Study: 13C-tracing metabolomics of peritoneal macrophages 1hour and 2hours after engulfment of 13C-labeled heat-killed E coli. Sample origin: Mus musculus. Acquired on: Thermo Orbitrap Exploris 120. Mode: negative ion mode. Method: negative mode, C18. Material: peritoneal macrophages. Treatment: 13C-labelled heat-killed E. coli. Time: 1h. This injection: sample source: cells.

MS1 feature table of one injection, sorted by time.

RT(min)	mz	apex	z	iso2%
3.50	761.561	8.2e4	-	-
3.50	129.056	6.4e4	-	-
3.51	572.328	4.5e5	-	-
3.51	822.651	2.9e5	-	-
3.51	737.517	2.5e5	1	-
3.51	91.317	2.0e5	-	-
3.51	160.912	1.0e5	-	-
3.51	118.016	7.6e4	-	-
3.51	180.034	1.4e5	-	-
3.51	135.902	1.3e5	-	-
3.51	582.404	1.3e5	-	-
3.51	871.690	9.5e4	-	-
3.51	438.308	7.6e4	-	-
3.52	524.381	3.2e5	-	-
3.52	822.559	1.8e5	-	-
3.52	114.936	1.6e5	-	-
3.52	753.548	1.2e5	-	-
3.52	845.632	1.0e5	-	-
3.52	457.275	9.8e4	-	-
3.52	285.083	8.8e4	-	-
3.52	818.548	1.6e5	-	-
3.52	402.142	1.4e5	-	-
3.52	515.362	9.0e4	-	-
3.52	588.359	7.7e4	-	-
3.52	199.007	6.0e4	-	-
3.53	681.553	2.9e5	-	-
3.53	367.246	2.2e5	-	-
3.53	700.486	9.3e4	-	-
3.53	830.566	9.1e4	-	-
3.53	725.496	1.4e5	-	-
3.53	178.067	1.3e5	-	-
3.53	158.912	9.6e4	-	-
3.53	240.081	7.5e4	-	-
3.54	705.581	1.1e5	-	-
3.54	734.435	9.1e4	-	-
3.54	764.557	8.7e4	-	-
3.54	736.989	7.2e4	-	-
3.54	547.236	6.9e4	-	-
3.54	844.606	9.6e4	-	-
3.55	509.387	4.3e5	-	-
3.55	75.284	3.2e5	-	-
3.55	91.317	2.1e5	-	-
3.55	753.590	1.4e5	-	-
3.55	735.538	1.1e5	-	-
3.55	703.598	1.1e5	-	-
3.55	842.527	1.0e5	-	-
3.55	657.457	1.0e5	-	-
3.55	591.344	9.3e4	-	-
3.55	158.871	9.1e4	-	-
3.55	874.491	7.5e4	-	-
3.55	847.564	6.9e4	-	-
3.55	647.306	3.9e5	-	-
3.55	795.551	2.7e5	-	-
3.55	821.567	2.1e5	1	-
3.55	754.552	1.6e5	-	-
3.55	202.970	1.4e5	-	-
3.55	618.485	1.4e5	-	-
3.55	803.556	1.1e5	-	-
3.55	75.395	1.1e5	-	-
3.55	255.088	1.1e5	-	-
3.55	339.230	7.8e4	-	-
3.55	103.040	7.5e4	-	-
3.55	369.269	4.5e5	-	-
3.55	525.374	3.7e5	-	-
3.55	509.342	2.2e5	-	-
3.55	511.340	1.6e5	-	-
3.55	511.334	1.4e5	-	-
3.55	819.552	1.2e5	-	-
3.55	573.331	1.2e5	-	-
3.55	337.018	9.9e4	-	-
3.55	650.521	9.7e4	-	-
3.55	539.326	9.0e4	-	-
3.56	581.401	2.7e5	-	-
3.56	665.317	1.2e5	-	-
3.56	134.891	1.0e5	-	-
3.56	173.045	1.0e5	-	-
3.56	525.357	9.4e4	-	-
3.56	611.329	9.0e4	-	-
3.56	680.576	8.0e4	-	-
3.56	375.302	7.8e4	-	-
3.56	266.151	7.2e4	-	-
3.56	762.585	3.4e5	-	-
3.56	154.869	2.0e5	-	-
3.56	291.067	1.1e5	-	-
3.56	365.237	9.7e4	-	-
3.56	727.547	9.0e4	-	-
3.56	377.086	8.1e4	-	-
3.56	662.379	8.0e4	-	-
3.56	529.297	8.0e4	-	-
3.57	757.524	3.7e5	-	-
3.57	740.500	9.7e4	-	-
3.57	415.211	7.4e4	-	-
3.57	778.576	2.0e5	-	-
3.57	389.297	1.3e5	-	-
3.57	771.533	1.3e5	-	-
3.57	365.290	1.2e5	-	-
3.57	699.516	1.0e5	-	-
3.58	847.647	4.3e5	-	-
3.58	369.267	3.1e5	-	-
3.58	714.428	1.2e5	-	-
3.58	281.129	9.1e4	-	-
3.59	567.536	6.3e5	1	-
3.59	589.469	4.2e5	1	-
3.59	134.897	3.1e5	-	-
3.59	509.330	1.6e5	-	-
3.59	383.257	1.4e5	-	-
3.59	691.537	1.3e5	-	-
3.59	459.254	1.2e5	-	-
3.59	423.145	1.1e5	-	-
3.59	159.942	1.1e5	-	-
3.59	715.423	9.5e4	-	-
3.59	306.197	9.3e4	-	-
3.59	700.484	8.4e4	-	-
3.59	341.223	3.1e5	-	-
3.59	68.174	2.2e5	-	-
3.59	70.816	1.6e5	-	-
3.59	741.542	1.3e5	-	-
3.59	96.922	9.8e4	-	-
3.59	817.623	8.8e4	-	-
3.59	778.553	7.2e4	-	-
3.59	925.844	6.9e4	-	-
3.59	276.054	5.2e5	-	-
3.59	523.350	2.5e5	1	-
3.59	329.270	1.8e5	-	-
3.59	367.249	1.7e5	-	-
3.59	417.172	1.4e5	-	-
3.59	741.526	1.1e5	-	-
3.60	866.547	1.6e5	1	-
3.60	681.543	1.5e5	-	-
3.60	820.541	1.1e5	-	-
3.60	589.518	1.1e5	-	-
3.60	596.348	1.0e5	-	-
3.60	573.322	9.0e4	-	-
3.60	336.966	8.9e4	-	-
3.60	68.285	7.5e4	-	-
3.60	738.520	1.2e5	-	-
3.60	121.016	1.2e5	-	-
3.60	108.902	1.0e5	-	-
3.60	411.234	9.3e4	-	-
3.61	157.863	2.0e5	-	-
3.61	712.988	1.2e5	-	-
3.61	343.220	1.2e5	-	-
3.61	865.580	8.7e4	-	-
3.61	202.082	6.7e4	-	-
3.61	222.125	1.3e5	-	-
3.61	799.554	9.5e4	-	-
3.62	369.268	4.4e5	-	-
3.62	656.458	4.2e5	-	-
3.62	772.529	1.6e5	-	-
3.62	867.467	1.5e5	-	-
3.62	80.002	1.4e5	-	-
3.62	844.541	1.1e5	-	-
3.62	826.495	9.6e4	-	-
3.62	418.344	8.6e4	-	-
3.62	850.469	8.5e4	-	-
3.62	279.047	4.5e5	-	-
3.62	341.044	1.3e5	-	-
3.62	518.281	1.3e5	-	-
3.62	525.201	1.0e5	-	-
3.62	538.396	1.0e5	-	-
3.62	515.362	8.4e4	-	-
3.63	794.547	5.3e5	-	-
3.63	821.649	4.2e5	-	-
3.63	201.957	2.9e5	-	-
3.63	437.305	2.8e5	-	-
3.63	309.280	1.6e5	-	-
3.63	493.188	1.2e5	-	-
3.63	705.581	8.1e4	-	-
3.63	348.093	8.0e4	-	-
3.63	255.088	7.5e4	-	-
3.63	147.019	7.4e4	-	-
3.63	547.235	6.9e4	-	-
3.63	157.123	6.2e4	-	-
3.63	367.246	2.4e5	-	-
3.63	823.645	2.1e5	-	-
3.63	156.866	1.8e5	-	-
3.63	134.891	1.7e5	-	-
3.63	759.508	1.7e5	-	-
3.63	583.399	1.4e5	-	-
3.63	898.491	1.4e5	-	-
3.63	845.632	1.1e5	-	-
3.63	97.328	9.8e4	-	-
3.63	651.516	9.7e4	-	-
3.63	445.248	8.5e4	-	-
3.63	850.647	8.5e4	-	-
3.63	197.077	8.2e4	-	-
3.63	842.525	8.2e4	-	-
3.63	761.561	8.0e4	-	-
3.63	588.359	8.0e4	-	-
3.63	848.453	6.3e4	-	-
3.63	575.248	6.2e4	-	-
3.64	99.926	3.0e5	-	-
3.64	537.394	2.6e5	-	-
3.64	420.153	2.5e5	-	-
3.64	395.239	9.1e4	-	-
3.64	214.859	8.4e4	-	-
3.64	375.302	7.9e4	-	-
3.64	389.292	2.3e5	-	-
3.64	649.518	2.1e5	1	-
3.64	178.067	1.1e5	-	-
3.64	796.579	9.2e4	-	-
3.64	680.576	7.6e4	-	-
3.65	365.279	4.4e5	-	-
3.65	156.945	3.3e5	-	-
3.65	734.534	1.8e5	-	-
3.65	682.546	1.4e5	-	-
3.65	505.206	9.9e4	-	-
3.65	771.533	9.2e4	-	-
3.65	138.020	8.9e4	-	-
3.65	345.174	8.2e4	-	-
3.65	375.286	7.2e4	-	-
3.65	681.543	1.9e5	-	-
3.65	669.298	1.4e5	-	-
3.65	781.571	1.4e5	-	-
3.65	80.975	1.2e5	-	-
3.65	341.168	1.1e5	-	-
3.65	631.365	8.5e4	-	-
3.65	207.106	6.9e4	-	-
3.66	700.483	1.2e5	-	-
3.66	548.424	9.4e4	-	-
3.66	677.449	8.3e4	-	-
3.67	216.854	6.0e5	-	-
3.67	367.249	1.5e5	-	-
3.67	591.333	1.1e5	-	-
3.67	865.580	1.0e5	-	-
3.67	96.922	9.7e4	-	-
3.67	773.532	1.1e5	-	-
3.67	735.538	9.7e4	-	-
3.68	365.280	3.4e5	-	-
3.68	389.329	2.2e5	-	-
3.68	573.323	1.2e5	-	-
3.68	570.466	8.3e4	-	-
3.68	842.526	7.3e4	-	-
3.68	217.854	1.7e5	-	-
3.68	411.288	1.1e5	-	-
3.69	369.268	3.9e5	-	-
3.69	539.390	1.5e5	-	-
3.69	453.271	1.4e5	-	-
3.69	821.501	9.5e4	-	-
3.69	227.202	7.3e4	-	-
3.69	828.568	2.8e5	1	-
3.69	161.100	1.6e5	-	-
3.69	389.288	1.2e5	-	-
3.69	822.579	1.1e5	-	-
3.69	445.248	9.0e4	-	-
3.69	367.161	6.8e4	-	-
3.69	794.571	6.1e5	-	-
3.69	594.376	3.9e5	-	-
3.69	371.138	1.6e5	-	-
3.69	585.528	1.3e5	-	-
3.69	505.375	1.0e5	-	-
3.69	725.996	9.8e4	-	-
3.69	450.297	9.6e4	-	-
3.69	221.067	9.5e4	-	-
3.69	765.527	9.5e4	-	-
3.70	820.564	4.2e5	-	-
3.70	723.479	3.8e5	2	-
3.70	366.222	3.5e5	-	-
3.70	777.564	2.7e5	1	-
3.70	780.569	2.4e5	-	-
3.70	820.499	2.1e5	-	-
3.70	611.384	1.9e5	-	-
3.70	728.560	1.4e5	-	-
3.70	293.176	1.3e5	-	-
3.70	710.973	1.3e5	-	-
3.70	824.580	8.3e4	-	-
3.70	740.501	8.1e4	-	-
3.70	275.049	7.7e4	-	-
3.70	277.058	7.2e4	-	-
3.70	130.957	5.0e5	-	-
3.70	702.597	4.6e5	1	-
3.70	711.479	3.8e5	2	-
3.70	287.994	3.1e5	-	-
3.70	389.325	2.7e5	-	-
3.70	866.464	2.6e5	-	-
3.70	726.544	2.3e5	-	-
3.70	818.548	2.2e5	-	-
3.70	160.937	1.7e5	-	-
3.70	72.993	1.6e5	-	-
3.70	465.307	1.5e5	-	-
3.70	846.560	1.4e5	-	-
3.70	850.491	1.2e5	-	-
3.70	876.507	9.8e4	-	-
3.71	792.531	5.7e5	1	30
3.71	329.288	5.6e5	1	40
3.71	128.035	4.2e5	-	-
3.71	724.529	3.7e5	1	-
3.71	845.610	1.7e5	-	-
3.71	268.059	1.6e5	-	-
3.71	672.455	1.4e5	-	-
3.71	403.325	1.3e5	-	-
3.71	827.563	1.1e5	-	-
3.71	231.087	8.4e4	-	-
3.71	215.033	7.8e4	-	-
3.71	776.560	5.7e5	-	-
3.71	685.464	5.6e5	2	-
3.71	425.185	4.3e5	1	-
3.71	365.164	3.9e5	-	-
3.71	819.496	3.7e5	-	-
3.71	389.326	3.5e5	-	-
3.71	687.479	3.3e5	2	-
3.71	128.010	3.3e5	-	-
3.71	94.981	3.3e5	-	-
3.71	848.650	3.0e5	1	-
3.71	700.529	3.0e5	1	-
3.71	744.555	2.8e5	1	-
3.71	85.171	2.7e5	-	-
3.71	75.009	2.7e5	-	-
3.71	87.009	2.3e5	-	-
3.71	361.278	2.3e5	-	-
3.71	121.030	2.2e5	-	-
3.71	468.290	1.6e5	-	-
3.71	736.989	1.6e5	-	-
3.71	874.491	1.5e5	-	-
3.71	738.507	1.4e5	-	-
3.71	81.949	1.4e5	-	-
3.71	804.573	1.4e5	-	-
3.71	85.283	1.2e5	-	-
3.71	539.326	1.0e5	-	-
3.71	785.670	9.2e4	-	-
3.71	885.550	8.4e4	-	-
3.72	716.524	6.0e5	1	-
3.72	812.545	5.6e5	1	-
3.72	818.592	5.6e5	1	-
3.72	760.513	5.4e5	1	-
3.72	792.576	4.9e5	1	-
3.72	836.545	4.5e5	-	-
3.72	871.691	4.4e5	1	-
3.72	101.024	4.1e5	-	-
3.72	866.592	4.0e5	1	-
3.72	547.422	4.0e5	1	-
3.72	834.529	3.7e5	1	-
3.72	172.958	3.6e5	-	-
3.72	795.574	3.3e5	-	-
3.72	232.925	3.2e5	-	-
3.72	375.070	3.2e5	-	-
3.72	341.109	2.9e5	-	-
3.72	864.576	2.8e5	1	-
3.72	838.956	2.3e5	2	-
3.72	200.986	2.3e5	-	-
3.72	802.556	2.2e5	1	-
3.72	770.529	2.2e5	-	-
3.72	796.545	2.1e5	-	-
3.72	132.954	2.1e5	-	-
3.72	367.216	2.0e5	-	-
3.72	734.498	1.9e5	-	-
3.72	773.634	1.8e5	1	-
3.72	97.328	1.8e5	-	-
3.72	306.197	1.7e5	-	-
3.72	161.046	1.7e5	-	-
3.72	407.266	1.7e5	-	-
3.72	804.612	1.6e5	1	-
3.72	516.323	1.6e5	-	-
3.72	641.572	1.6e5	-	-
3.72	673.462	1.5e5	-	-
3.72	819.552	1.5e5	-	-
3.72	461.349	1.5e5	-	-
3.72	281.129	1.5e5	-	-
3.72	821.629	1.4e5	-	-
3.72	699.516	1.3e5	-	-
3.72	313.114	1.3e5	-	-
3.72	611.329	1.3e5	-	-
3.72	403.289	1.2e5	-	-
3.72	84.621	1.1e5	-	-
3.72	301.095	1.0e5	-	-
3.72	281.249	8.6e4	-	-
3.72	816.576	5.9e5	1	-
3.72	389.292	3.7e5	-	-
3.72	844.608	3.6e5	-	-
3.72	868.607	3.2e5	1	-
3.72	160.936	2.8e5	-	-
3.72	824.498	2.7e5	1	-
3.72	389.296	2.4e5	-	-
3.72	173.082	2.1e5	-	-
3.72	795.496	2.1e5	-	-
3.72	845.675	2.0e5	-	-
3.72	278.050	2.0e5	-	-
3.72	687.542	2.0e5	-	-
3.72	826.559	2.0e5	-	-
3.72	852.612	1.9e5	-	-
3.72	207.106	1.8e5	-	-
3.72	263.950	1.8e5	-	-
3.72	401.130	1.8e5	-	-
3.72	830.958	1.7e5	-	-
3.72	227.041	1.7e5	-	-
3.72	159.066	1.6e5	-	-
3.72	353.032	1.6e5	-	-
3.72	516.391	1.5e5	-	-
3.72	145.051	1.5e5	-	-
3.72	764.545	1.4e5	-	-
3.72	237.098	1.3e5	-	-
3.72	173.046	1.2e5	-	-
3.72	470.152	1.0e5	-	-
3.72	778.597	1.0e5	-	-
3.72	958.517	9.9e4	2	-
3.72	315.254	9.8e4	-	-
3.72	848.498	9.3e4	-	-
3.72	854.627	9.1e4	-	-
3.72	795.531	9.0e4	-	-
3.72	203.093	8.7e4	-	-
